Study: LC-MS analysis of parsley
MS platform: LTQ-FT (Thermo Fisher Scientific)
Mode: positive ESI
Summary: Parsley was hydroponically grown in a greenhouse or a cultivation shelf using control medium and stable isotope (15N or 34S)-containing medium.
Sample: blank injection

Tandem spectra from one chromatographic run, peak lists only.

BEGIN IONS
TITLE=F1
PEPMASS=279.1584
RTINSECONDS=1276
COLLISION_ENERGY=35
148.988 25
167.035 7
204.858 100
237.987 9
261.023 7
END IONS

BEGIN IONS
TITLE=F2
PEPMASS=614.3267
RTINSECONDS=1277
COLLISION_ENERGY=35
343.750 29
407.434 16
540.987 100
544.870 32
553.254 32
555.169 92
570.932 98
572.717 56
577.454 17
588.633 15
595.405 19
596.315 97
597.001 74
END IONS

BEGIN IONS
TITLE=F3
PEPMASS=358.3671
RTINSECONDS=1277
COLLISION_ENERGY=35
105.945 17
261.078 8
283.356 4
298.274 8
316.850 11
322.074 7
328.045 5
335.045 10
339.748 100
343.242 9
349.277 13
END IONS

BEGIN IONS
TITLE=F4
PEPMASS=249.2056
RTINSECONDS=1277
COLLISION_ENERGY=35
101.009 4
114.912 27
116.925 16
173.018 100
174.970 11
193.132 10
203.006 10
208.080 8
221.094 5
231.060 37
END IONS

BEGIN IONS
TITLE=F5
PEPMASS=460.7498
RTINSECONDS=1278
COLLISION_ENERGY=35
171.132 9
192.929 7
348.404 11
371.210 5
373.258 13
386.301 5
389.993 18
392.812 4
394.772 11
395.961 5
415.221 37
419.267 100
432.739 4
437.221 7
442.482 69
446.022 4
451.950 8
END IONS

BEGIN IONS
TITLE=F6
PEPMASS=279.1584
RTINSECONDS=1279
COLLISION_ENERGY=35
148.957 28
167.026 8
204.193 16
204.993 100
237.877 20
260.998 13
END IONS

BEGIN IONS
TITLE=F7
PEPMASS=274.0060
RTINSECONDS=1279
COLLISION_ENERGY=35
142.968 7
156.192 8
163.024 6
176.965 5
181.104 5
191.115 8
198.804 13
203.183 26
211.048 6
226.984 6
229.839 19
231.154 15
232.150 8
233.015 70
245.123 7
246.062 16
248.112 7
250.874 23
253.180 17
255.206 93
256.001 100
258.300 5
END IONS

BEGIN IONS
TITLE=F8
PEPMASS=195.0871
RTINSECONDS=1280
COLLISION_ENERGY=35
89.034 5
124.061 5
133.036 4
138.007 100
151.078 4
176.891 69
END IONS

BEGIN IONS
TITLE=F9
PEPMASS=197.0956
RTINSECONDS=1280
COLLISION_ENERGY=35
104.942 100
119.037 32
179.033 6
END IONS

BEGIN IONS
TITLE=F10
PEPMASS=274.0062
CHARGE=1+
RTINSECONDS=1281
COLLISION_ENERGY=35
119.125 6
137.011 10
145.029 6
147.158 10
176.089 30
185.173 11
199.237 39
211.150 11
213.226 13
217.187 8
227.935 19
229.768 7
230.882 10
232.888 100
238.133 10
240.989 10
250.905 31
255.104 40
255.900 51
258.187 6
259.142 8
264.801 10
END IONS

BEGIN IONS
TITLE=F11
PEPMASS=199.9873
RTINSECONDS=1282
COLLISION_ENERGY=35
82.960 4
111.076 4
112.101 4
158.940 100
181.914 9
END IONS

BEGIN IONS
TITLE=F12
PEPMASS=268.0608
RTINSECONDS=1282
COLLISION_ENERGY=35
211.157 5
212.209 100
226.996 19
240.038 6
249.148 8
250.044 37
252.162 15
END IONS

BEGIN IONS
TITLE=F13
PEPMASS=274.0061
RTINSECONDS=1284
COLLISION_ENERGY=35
97.047 5
147.073 10
151.114 13
163.132 19
175.201 13
178.099 4
197.932 8
201.239 9
206.144 10
216.985 5
227.238 21
231.151 11
232.081 10
233.099 77
237.050 7
245.037 6
246.166 21
251.009 22
255.160 58
256.075 100
END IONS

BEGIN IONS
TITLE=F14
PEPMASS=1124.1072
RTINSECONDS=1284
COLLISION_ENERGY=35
779.233 50
879.208 21
881.315 100
892.276 49
991.104 80
992.249 73
1085.602 7
1105.220 26
1108.501 89
END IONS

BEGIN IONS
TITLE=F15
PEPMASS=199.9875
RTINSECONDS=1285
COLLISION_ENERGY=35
158.958 100
181.992 7
END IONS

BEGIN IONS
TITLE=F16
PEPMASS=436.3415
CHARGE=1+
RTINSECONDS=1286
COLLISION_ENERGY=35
149.070 8
391.219 100
394.818 7
417.868 11
END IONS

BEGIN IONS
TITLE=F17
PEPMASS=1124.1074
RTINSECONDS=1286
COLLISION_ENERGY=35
778.961 58
792.750 19
881.481 42
891.231 13
892.173 53
990.001 27
991.393 100
992.049 58
1077.215 41
1105.808 60
1109.314 19
END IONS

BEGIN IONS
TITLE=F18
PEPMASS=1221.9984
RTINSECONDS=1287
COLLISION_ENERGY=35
666.143 7
778.111 12
878.248 22
890.062 13
958.149 5
978.292 11
979.062 5
990.057 47
1090.179 100
1091.155 10
END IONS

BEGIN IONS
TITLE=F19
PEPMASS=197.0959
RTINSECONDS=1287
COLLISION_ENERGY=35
104.958 100
118.944 35
178.998 5
END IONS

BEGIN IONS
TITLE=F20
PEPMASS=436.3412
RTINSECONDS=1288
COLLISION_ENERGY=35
301.327 4
389.890 4
391.071 100
418.294 8
END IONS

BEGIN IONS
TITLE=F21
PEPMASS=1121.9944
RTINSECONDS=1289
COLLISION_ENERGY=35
566.591 5
678.314 4
766.131 5
778.150 12
778.967 9
878.187 18
879.230 12
890.126 44
990.167 100
991.219 14
END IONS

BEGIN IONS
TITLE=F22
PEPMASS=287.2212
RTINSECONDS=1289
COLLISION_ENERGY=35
97.017 7
119.142 11
137.147 6
145.116 7
160.996 6
171.848 6
187.017 20
189.132 12
199.087 8
203.256 9
213.072 17
223.062 14
224.979 36
241.028 11
243.156 15
245.862 73
254.858 8
257.974 14
259.314 19
266.952 11
268.279 56
269.137 100
END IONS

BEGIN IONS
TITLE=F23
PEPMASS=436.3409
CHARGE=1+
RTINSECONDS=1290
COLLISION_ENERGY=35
390.467 37
391.072 100
417.992 9
END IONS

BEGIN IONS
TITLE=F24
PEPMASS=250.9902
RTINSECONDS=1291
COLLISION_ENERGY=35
117.072 5
135.881 11
137.155 5
175.013 12
180.096 5
181.116 4
191.146 5
195.040 5
205.039 7
209.058 28
210.024 29
222.853 6
227.987 6
231.986 11
232.974 100
235.024 14
END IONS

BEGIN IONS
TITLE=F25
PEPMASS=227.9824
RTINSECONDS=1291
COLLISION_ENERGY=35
186.897 100
210.091 16
END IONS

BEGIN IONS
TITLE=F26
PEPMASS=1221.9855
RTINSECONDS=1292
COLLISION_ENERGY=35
655.396 4
667.171 4
778.209 10
878.269 13
879.245 10
890.189 23
978.179 31
979.070 9
990.140 69
991.201 5
1090.076 100
END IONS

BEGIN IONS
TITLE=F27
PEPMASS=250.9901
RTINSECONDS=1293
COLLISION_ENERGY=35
117.085 4
137.084 5
151.072 8
173.207 6
175.064 25
180.114 12
207.133 5
208.883 34
210.041 51
223.103 7
226.974 5
227.944 19
232.983 100
235.002 16
END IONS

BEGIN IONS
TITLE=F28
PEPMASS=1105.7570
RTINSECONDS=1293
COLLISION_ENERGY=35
1061.580 95
1092.436 100
END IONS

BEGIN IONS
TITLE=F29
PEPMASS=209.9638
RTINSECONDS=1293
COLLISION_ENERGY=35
168.966 10
191.900 100
194.002 5
END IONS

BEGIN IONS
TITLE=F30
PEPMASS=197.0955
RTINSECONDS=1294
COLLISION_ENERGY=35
104.948 100
119.037 31
178.939 4
END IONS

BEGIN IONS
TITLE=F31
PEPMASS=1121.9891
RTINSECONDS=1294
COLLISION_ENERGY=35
679.003 5
778.124 15
779.032 5
870.220 4
878.246 30
879.191 8
890.124 30
990.123 100
991.047 15
END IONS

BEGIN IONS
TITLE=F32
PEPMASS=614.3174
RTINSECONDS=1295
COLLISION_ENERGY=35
221.199 9
243.296 18
404.110 29
460.924 18
486.072 62
490.317 33
531.049 18
554.282 30
567.974 26
569.526 31
572.736 25
586.775 15
596.263 50
598.129 100
599.736 41
END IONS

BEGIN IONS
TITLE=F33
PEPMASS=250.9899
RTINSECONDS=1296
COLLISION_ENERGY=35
116.888 12
136.010 12
136.955 7
173.988 7
174.967 19
180.105 12
192.240 4
205.042 5
207.074 5
208.996 30
209.996 46
223.139 5
227.143 14
228.019 11
232.942 100
234.957 13
236.230 6
END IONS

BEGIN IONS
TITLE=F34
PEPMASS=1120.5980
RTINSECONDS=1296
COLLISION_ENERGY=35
322.135 26
766.286 32
890.292 64
990.126 100
1082.599 72
END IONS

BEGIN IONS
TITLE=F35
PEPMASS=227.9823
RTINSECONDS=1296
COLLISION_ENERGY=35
186.834 100
200.190 6
210.053 14
212.083 5
END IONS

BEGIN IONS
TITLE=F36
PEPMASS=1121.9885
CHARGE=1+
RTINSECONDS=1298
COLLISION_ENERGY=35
766.158 11
778.108 17
790.180 5
878.205 33
879.150 13
890.126 12
990.127 100
991.066 14
END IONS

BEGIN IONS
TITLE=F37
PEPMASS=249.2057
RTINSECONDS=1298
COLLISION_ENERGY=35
100.948 10
117.046 15
173.037 100
174.841 7
193.165 14
203.184 9
203.906 4
205.179 8
207.824 17
220.958 5
231.040 34
234.042 5
END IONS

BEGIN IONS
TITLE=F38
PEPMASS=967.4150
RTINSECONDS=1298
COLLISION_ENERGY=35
432.163 29
654.259 29
878.667 11
896.915 100
938.970 85
942.398 34
948.644 30
951.651 23
952.498 49
END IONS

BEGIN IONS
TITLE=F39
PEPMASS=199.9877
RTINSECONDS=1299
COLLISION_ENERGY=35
121.985 4
158.938 100
181.980 11
END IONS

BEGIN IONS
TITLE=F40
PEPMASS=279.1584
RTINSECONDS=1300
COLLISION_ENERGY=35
148.972 23
167.026 5
204.848 100
238.032 10
261.045 11
END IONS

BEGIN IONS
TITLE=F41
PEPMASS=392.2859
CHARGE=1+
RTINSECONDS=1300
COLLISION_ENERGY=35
148.983 100
150.053 35
251.951 5
260.957 9
263.165 8
280.141 22
303.136 5
311.198 4
345.937 7
347.237 19
351.117 26
352.029 5
369.823 4
373.106 12
373.986 11
374.958 7
377.158 8
END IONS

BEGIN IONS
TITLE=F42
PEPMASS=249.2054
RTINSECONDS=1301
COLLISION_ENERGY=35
114.997 25
117.014 10
173.016 100
175.028 13
193.049 4
203.012 7
208.068 7
220.970 12
231.025 26
END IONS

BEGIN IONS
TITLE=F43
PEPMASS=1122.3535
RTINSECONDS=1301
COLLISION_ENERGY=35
646.275 5
678.315 4
766.161 4
778.163 5
779.159 5
790.395 11
858.016 5
878.157 42
890.182 38
891.197 7
970.167 4
990.136 100
991.214 29
995.836 5
1008.438 5
END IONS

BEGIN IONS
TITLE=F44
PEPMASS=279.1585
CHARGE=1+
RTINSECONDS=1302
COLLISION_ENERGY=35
148.965 22
166.921 6
204.917 100
237.977 11
260.965 9
END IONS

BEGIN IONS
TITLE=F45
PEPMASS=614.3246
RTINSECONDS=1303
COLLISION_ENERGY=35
267.254 11
273.165 8
350.936 12
357.140 11
374.931 9
533.536 9
549.704 7
559.707 8
568.533 26
569.154 13
572.963 9
590.750 14
592.921 57
595.859 100
597.193 30
598.230 12
598.852 10
604.555 14
606.286 6
END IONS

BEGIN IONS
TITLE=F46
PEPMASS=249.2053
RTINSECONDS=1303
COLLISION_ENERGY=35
101.039 6
115.024 20
116.938 9
173.037 100
175.015 5
189.214 5
193.090 14
203.110 6
204.928 5
208.018 6
208.932 6
220.989 6
231.041 37
END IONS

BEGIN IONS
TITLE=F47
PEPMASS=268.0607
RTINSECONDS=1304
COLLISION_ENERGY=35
212.106 100
226.017 5
226.954 20
240.184 9
250.007 21
252.110 9
END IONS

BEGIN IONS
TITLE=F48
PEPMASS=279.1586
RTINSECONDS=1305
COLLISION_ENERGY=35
149.047 23
167.037 8
204.892 100
237.957 13
261.144 12
END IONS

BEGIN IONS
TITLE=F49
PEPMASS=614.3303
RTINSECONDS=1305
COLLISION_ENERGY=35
303.115 19
331.084 18
385.142 18
472.954 14
541.595 19
554.619 7
569.746 13
573.226 7
577.165 11
578.194 9
580.590 12
585.952 24
594.004 39
596.102 62
597.018 100
605.176 20
606.303 15
END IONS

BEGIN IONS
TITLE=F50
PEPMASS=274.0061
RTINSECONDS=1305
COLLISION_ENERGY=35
149.027 19
155.189 9
163.214 13
171.206 10
187.168 9
190.244 12
195.215 12
201.028 21
213.040 21
215.043 19
217.071 21
227.205 8
230.257 27
231.945 11
233.010 72
243.877 10
245.242 15
246.991 9
251.105 66
255.134 69
255.958 100
259.237 11
END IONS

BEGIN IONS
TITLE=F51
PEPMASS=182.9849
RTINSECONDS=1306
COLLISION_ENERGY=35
141.876 100
END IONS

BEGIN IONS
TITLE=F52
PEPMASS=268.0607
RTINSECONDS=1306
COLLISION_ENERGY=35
212.120 100
224.081 6
226.956 9
250.197 18
END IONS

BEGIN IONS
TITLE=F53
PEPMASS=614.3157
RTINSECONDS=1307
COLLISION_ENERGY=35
284.166 14
359.403 14
439.418 38
538.270 9
564.777 6
567.655 6
569.859 8
572.953 38
577.805 22
578.659 10
595.866 100
596.994 56
598.707 17
605.809 87
END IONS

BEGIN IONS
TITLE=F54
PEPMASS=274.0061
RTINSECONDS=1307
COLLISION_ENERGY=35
87.890 5
135.170 8
147.033 18
147.962 8
161.098 6
165.072 5
175.047 8
202.167 10
212.068 7
214.851 8
217.160 23
231.078 14
232.999 100
242.228 5
244.069 8
246.216 18
247.069 7
250.740 45
255.233 55
255.992 83
259.054 5
261.965 9
END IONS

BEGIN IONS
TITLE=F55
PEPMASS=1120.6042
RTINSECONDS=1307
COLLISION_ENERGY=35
632.088 68
758.337 72
988.727 83
989.947 77
1038.421 100
END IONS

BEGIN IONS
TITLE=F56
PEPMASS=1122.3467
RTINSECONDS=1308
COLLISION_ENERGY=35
443.088 4
654.916 6
666.186 20
766.114 5
778.054 19
790.224 17
878.169 41
890.211 52
891.153 9
970.274 9
979.490 5
990.079 100
991.109 14
END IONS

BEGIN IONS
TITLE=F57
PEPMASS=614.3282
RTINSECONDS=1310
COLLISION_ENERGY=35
358.353 11
490.258 8
568.146 59
569.259 15
571.857 31
572.653 100
576.206 26
577.803 42
583.931 19
586.026 24
589.800 54
591.224 10
595.787 56
597.069 19
END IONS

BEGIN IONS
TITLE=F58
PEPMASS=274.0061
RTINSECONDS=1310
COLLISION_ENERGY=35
131.158 9
135.143 7
145.156 4
147.164 4
148.912 10
163.179 6
170.919 8
172.201 14
174.003 6
191.092 10
192.983 5
201.005 7
202.938 19
229.750 12
230.959 8
232.896 100
237.964 11
243.185 5
250.962 36
255.181 28
256.120 55
END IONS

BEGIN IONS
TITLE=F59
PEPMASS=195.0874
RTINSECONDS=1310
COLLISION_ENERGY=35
89.076 5
133.100 5
137.990 100
151.082 7
176.895 64
END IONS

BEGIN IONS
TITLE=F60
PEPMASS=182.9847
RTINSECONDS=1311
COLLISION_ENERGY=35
141.872 100
END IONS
